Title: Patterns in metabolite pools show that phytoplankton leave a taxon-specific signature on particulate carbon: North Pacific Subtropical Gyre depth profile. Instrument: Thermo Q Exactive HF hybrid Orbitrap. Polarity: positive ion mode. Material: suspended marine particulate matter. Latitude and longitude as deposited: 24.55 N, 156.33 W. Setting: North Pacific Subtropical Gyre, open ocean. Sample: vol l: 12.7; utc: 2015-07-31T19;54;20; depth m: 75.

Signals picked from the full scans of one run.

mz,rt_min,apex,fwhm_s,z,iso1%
216.472,0.61,1.3e6,2,2,34
158.483,0.61,1.2e6,2,-,-
245.972,0.61,1.2e6,2,-,-
223.986,0.61,1.2e6,2,2,27
250.473,0.61,1.1e6,2,-,-
129.981,0.61,1.1e6,2,-,-
211.479,0.61,1.1e6,2,2,31
311.458,0.61,1.1e6,2,-,-
102.536,0.61,1.1e6,2,-,-
286.444,0.61,1.1e6,2,2,37
225.459,0.61,9.9e5,2,-,-
313.948,0.61,9.9e5,2,2,47
260.002,0.61,9.8e5,2,-,-
302.953,0.61,9.5e5,1,-,-
172.007,0.61,9.4e5,2,-,-
234.996,0.61,9.4e5,2,-,-
373.916,0.61,9.2e5,2,2,47
245.990,0.61,8.9e5,3,2,39
284.429,0.61,8.9e5,2,2,34
102.528,0.61,8.7e5,2,-,-
116.002,0.61,8.5e5,2,-,-
219.468,0.61,8.5e5,2,-,-
318.465,0.61,8.3e5,2,2,44
303.469,0.61,8.2e5,2,-,-
271.973,0.61,8.1e5,2,-,-
183.515,0.61,8.1e5,2,-,-
177.016,0.61,8.0e5,2,-,-
303.451,0.61,7.7e5,2,-,-
243.483,0.61,7.7e5,2,-,-
492.363,0.61,7.6e5,2,2,86
162.504,0.61,7.4e5,2,-,-
332.956,0.61,7.3e5,2,-,-
359.411,0.61,7.2e5,2,2,64
282.956,0.61,7.1e5,2,2,45
235.494,0.61,7.1e5,2,-,-
173.023,0.61,7.1e5,3,-,-
291.943,0.61,7.1e5,2,-,-
146.975,0.61,7.0e5,2,-,-
114.498,0.61,6.9e5,2,-,-
294.433,0.61,6.8e5,2,-,-
156.011,0.61,6.8e5,3,-,-
278.028,0.61,6.7e5,2,-,-
314.946,0.61,6.7e5,1,-,-
350.913,0.61,6.7e5,2,-,-
417.889,0.61,6.7e5,2,-,-
314.977,0.61,6.5e5,2,-,-
195.040,0.61,6.4e5,2,-,-
378.434,0.61,6.4e5,2,2,67
356.922,0.61,6.2e5,2,-,-
303.970,0.61,6.0e5,2,-,-
139.985,0.61,6.0e5,2,-,-
386.423,0.61,5.9e5,2,-,-
491.364,0.61,5.8e5,2,2,97
252.962,0.61,5.8e5,2,-,-
122.548,0.61,5.8e5,2,-,-
365.927,0.61,5.7e5,3,-,-
213.969,0.61,5.7e5,2,-,-
367.400,0.61,5.6e5,2,-,-
503.871,0.61,5.6e5,2,-,-
366.428,0.61,5.6e5,2,-,-
377.936,0.61,5.6e5,2,-,-
413.899,0.61,5.6e5,3,-,-
337.264,0.61,5.5e5,2,-,-
232.449,0.61,5.4e5,2,-,-
139.487,0.61,5.4e5,2,-,-
438.403,0.61,5.4e5,2,-,-
313.929,0.61,5.4e5,2,-,-
437.404,0.61,5.3e5,2,2,67
257.498,0.61,5.2e5,2,-,-
351.912,0.61,5.2e5,2,-,-
183.016,0.61,5.1e5,2,-,-
243.501,0.61,5.1e5,2,-,-
240.042,0.61,5.1e5,3,-,-
160.516,0.62,1.3e6,3,-,-
385.424,0.62,1.0e6,2,2,48
136.484,0.62,9.5e5,2,-,-
234.464,0.62,7.3e5,2,-,-
231.975,0.62,6.4e5,2,-,-
292.418,0.62,6.1e5,2,-,-
307.432,0.62,5.3e5,2,-,-
368.940,0.63,1.0e6,3,-,-
236.072,0.63,9.4e5,1,-,-
185.115,0.63,8.8e5,1,-,-
164.921,0.63,5.3e6,1,-,-
229.959,0.63,4.2e6,2,-,-
142.939,0.63,1.8e6,1,-,-
245.936,0.63,1.5e6,1,-,-
390.922,0.63,1.4e6,1,-,-
367.906,0.63,1.3e6,1,-,-
303.902,0.63,9.7e5,1,-,-
222.920,0.63,5.5e5,1,-,-
316.777,0.71,1.3e6,1,-,-
372.738,0.71,1.3e6,1,-,-
374.735,0.71,1.0e6,1,-,-
430.697,0.71,9.8e5,1,-,-
432.694,0.71,9.1e5,1,-,-
292.785,0.71,7.5e5,1,-,-
370.741,0.71,6.4e5,1,-,-
256.821,0.72,4.8e6,1,-,-
254.824,0.72,3.6e6,1,-,-
324.808,0.72,2.6e6,1,-,-
196.865,0.72,2.6e6,1,-,-
198.862,0.72,2.5e6,1,-,-
382.767,0.72,2.3e6,1,-,-
322.811,0.72,2.1e6,1,-,-
258.818,0.72,2.1e6,1,-,-
314.780,0.72,2.1e6,1,-,-
138.907,0.72,1.9e6,2,-,-
384.764,0.72,1.5e6,1,-,-
380.770,0.72,1.4e6,1,-,-
302.814,0.72,1.4e6,1,-,-
440.726,0.72,1.4e6,1,-,-
370.802,0.72,1.3e6,1,-,-
140.904,0.72,1.3e6,2,-,-
312.783,0.72,1.2e6,1,-,-
360.773,0.72,1.1e6,1,-,-
326.805,0.72,1.1e6,2,-,-
159.017,0.72,1.1e6,2,-,-
244.855,0.72,1.0e6,1,-,-
242.858,0.72,1.0e6,1,-,-
428.760,0.72,9.4e5,1,-,-
300.817,0.72,9.0e5,1,-,-
362.770,0.72,8.1e5,1,-,-
304.811,0.72,7.7e5,1,-,-
358.776,0.72,7.2e5,1,-,-
200.859,0.72,7.0e5,1,-,-
430.757,0.72,6.7e5,1,-,-
418.731,0.72,5.6e5,1,-,-
558.641,0.72,5.1e5,1,-,-
156.042,0.72,2.5e7,2,1,5
206.894,0.72,7.5e6,2,-,-
208.891,0.72,5.0e6,2,-,-
264.853,0.72,3.5e6,1,-,-
266.850,0.72,3.4e6,1,-,-
392.796,0.72,2.7e6,1,-,-
252.887,0.72,2.5e6,2,1,11
332.840,0.72,2.5e6,2,-,-
334.837,0.72,2.3e6,2,-,-
390.799,0.72,2.1e6,1,-,-
312.843,0.72,1.6e6,1,-,-
460.784,0.72,1.5e6,2,-,-
378.833,0.72,1.4e6,2,-,-
450.755,0.72,1.4e6,1,-,-
380.830,0.72,1.4e6,2,-,-
310.846,0.72,1.4e6,1,-,-
96.922,0.72,1.3e6,2,-,-
458.787,0.72,1.2e6,1,-,-
394.793,0.72,1.2e6,1,-,-
438.789,0.72,1.1e6,1,-,-
518.742,0.72,1.1e6,1,-,-
268.847,0.72,1.0e6,1,-,-
368.804,0.72,9.2e5,1,-,-
452.752,0.72,9.1e5,1,-,-
131.129,0.72,9.0e5,1,-,-
210.888,0.72,8.6e5,1,-,-
448.758,0.72,8.6e5,1,-,-
436.792,0.72,8.3e5,1,-,-
516.745,0.72,8.0e5,1,-,-
462.781,0.72,7.8e5,1,-,-
169.046,0.72,7.3e5,3,-,-
372.799,0.72,7.1e5,1,-,-
194.928,0.72,6.9e5,2,-,-
336.834,0.72,6.9e5,2,-,-
222.868,0.72,6.8e5,1,-,-
504.780,0.72,6.7e5,1,-,-
440.786,0.72,6.6e5,1,-,-
586.730,0.72,6.5e5,1,-,-
146.030,0.72,6.4e5,4,-,-
564.735,0.72,6.3e5,1,-,-
314.840,0.72,6.3e5,1,-,-
382.828,0.72,6.2e5,1,-,-
184.900,0.72,5.4e5,2,-,-
268.865,0.72,5.2e5,3,-,-
140.068,0.73,6.5e7,2,1,5
216.923,0.73,2.3e7,2,1,2
135.048,0.73,1.9e7,3,1,5
262.916,0.73,5.4e6,2,1,9
154.084,0.73,5.2e6,3,-,-
185.115,0.73,4.0e6,4,1,8
342.869,0.73,3.3e6,2,-,-
274.882,0.73,2.6e6,2,-,-
400.828,0.73,2.6e6,1,-,-
402.825,0.73,2.3e6,2,-,-
388.862,0.73,2.3e6,2,1,12
344.866,0.73,2.1e6,2,-,-
320.875,0.73,2.1e6,2,-,-
322.872,0.73,1.7e6,2,-,-
276.879,0.73,1.6e6,2,-,-
468.816,0.73,1.4e6,2,-,-
184.095,0.73,1.4e6,2,-,-
232.897,0.73,1.3e6,2,-,-
470.813,0.73,1.3e6,2,-,-
536.803,0.73,1.1e6,2,-,-
448.818,0.73,1.1e6,2,-,-
446.821,0.73,1.1e6,2,-,-
538.800,0.73,1.1e6,2,-,-
157.030,0.73,9.4e5,2,-,-
192.062,0.73,9.4e5,3,-,-
528.771,0.73,9.1e5,2,-,-
516.806,0.73,9.0e5,1,-,-
